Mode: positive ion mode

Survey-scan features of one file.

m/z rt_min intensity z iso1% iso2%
199.187 3.94 4.5e3 - - -
789.151 3.94 4.0e3 - - -
760.583 3.95 1.9e4 - - -
596.366 3.95 7.9e3 - - -
596.117 3.95 7.0e3 2 77 -
597.610 3.95 5.0e3 - - -
597.359 3.95 3.9e3 2 60 -
605.883 3.95 8.0e3 2 86 -
782.564 3.95 7.9e3 - - -
607.121 3.95 7.6e3 2 80 -
760.440 3.95 5.1e3 - - -
607.374 3.96 9.0e3 - - -
801.830 3.96 6.0e3 - - -
617.143 3.96 1.4e4 - - -
618.382 3.96 9.7e3 - - -
616.889 3.96 9.2e3 2 85 -
618.129 3.96 8.4e3 - - -
606.133 3.96 7.5e3 2 39 -
942.235 3.96 5.9e3 - - -
816.509 3.96 4.9e3 - - -
231.910 3.97 5.5e3 - - -
628.654 3.97 4.3e3 - - -
787.601 3.97 4.2e3 - - -
628.149 3.97 1.3e4 - - -
629.392 3.97 1.2e4 - - -
629.135 3.97 1.1e4 2 83 -
627.897 3.97 1.0e4 2 88 -
831.515 3.97 7.9e3 - - -
847.523 3.97 6.0e3 - - -
942.375 3.97 5.7e3 - - -
831.850 3.97 4.5e3 - - -
630.630 3.98 5.8e3 - - -
785.584 3.98 4.9e3 - - -
516.917 3.98 4.6e3 - - -
507.113 3.98 4.4e3 - - -
640.394 3.98 1.4e4 - - -
639.154 3.98 1.4e4 - - -
638.905 3.98 1.1e4 2 85 -
640.141 3.98 1.0e4 2 77 -
515.922 3.98 7.0e3 - - -
641.639 3.98 6.7e3 - - -
639.658 3.98 5.3e3 - - -
845.857 3.98 5.0e3 - - -
641.387 3.98 4.9e3 - - -
514.935 3.98 4.9e3 - - -
848.175 3.98 4.8e3 - - -
516.711 3.98 4.6e3 - - -
846.530 3.98 4.5e3 - - -
524.724 3.99 1.1e4 - - -
523.740 3.99 7.6e3 - - -
523.937 3.99 6.3e3 - - -
523.536 3.99 6.2e3 - - -
652.393 3.99 5.8e3 - - -
525.922 3.99 5.5e3 - - -
862.521 3.99 5.4e3 3 82 -
645.905 3.99 4.1e3 - - -
650.161 3.99 1.8e4 - - -
651.401 3.99 1.6e4 - - -
649.910 3.99 1.2e4 2 100 -
651.650 3.99 1.1e4 - - -
524.526 3.99 8.9e3 - - -
524.930 3.99 8.5e3 - - -
532.339 3.99 7.3e3 - - -
525.718 3.99 6.9e3 - - -
650.662 3.99 6.2e3 - - -
860.533 3.99 5.8e3 3 137 -
662.407 4.00 1.9e4 - - -
660.921 4.00 1.6e4 2 91 -
533.533 4.00 1.6e4 - - -
662.157 4.00 1.5e4 2 93 -
533.330 4.00 1.2e4 - - -
532.543 4.00 1.2e4 - - -
533.733 4.00 1.1e4 - - -
534.529 4.00 1.0e4 - - -
532.742 4.00 9.0e3 - - -
661.672 4.00 7.9e3 - - -
875.873 4.00 7.0e3 - - -
652.644 4.00 6.9e3 - - -
875.214 4.00 6.5e3 - - -
534.727 4.00 6.1e3 - - -
672.174 4.00 2.6e4 - - -
543.130 4.00 1.1e4 - - -
541.550 4.00 1.1e4 - - -
663.648 4.00 9.7e3 - - -
672.675 4.00 9.7e3 - - -
543.532 4.00 9.1e3 - - -
534.329 4.00 7.3e3 - - -
542.741 4.00 6.8e3 - - -
663.905 4.00 6.7e3 - - -
667.914 4.00 5.2e3 - - -
529.337 4.00 4.1e3 - - -
673.415 4.01 2.7e4 - - -
542.336 4.01 2.0e4 - - -
673.161 4.01 1.9e4 2 85 -
671.923 4.01 1.9e4 2 92 -
542.138 4.01 1.6e4 - - -
542.537 4.01 1.6e4 - - -
541.347 4.01 1.5e4 - - -
674.657 4.01 1.1e4 - - -
541.146 4.01 1.1e4 - - -
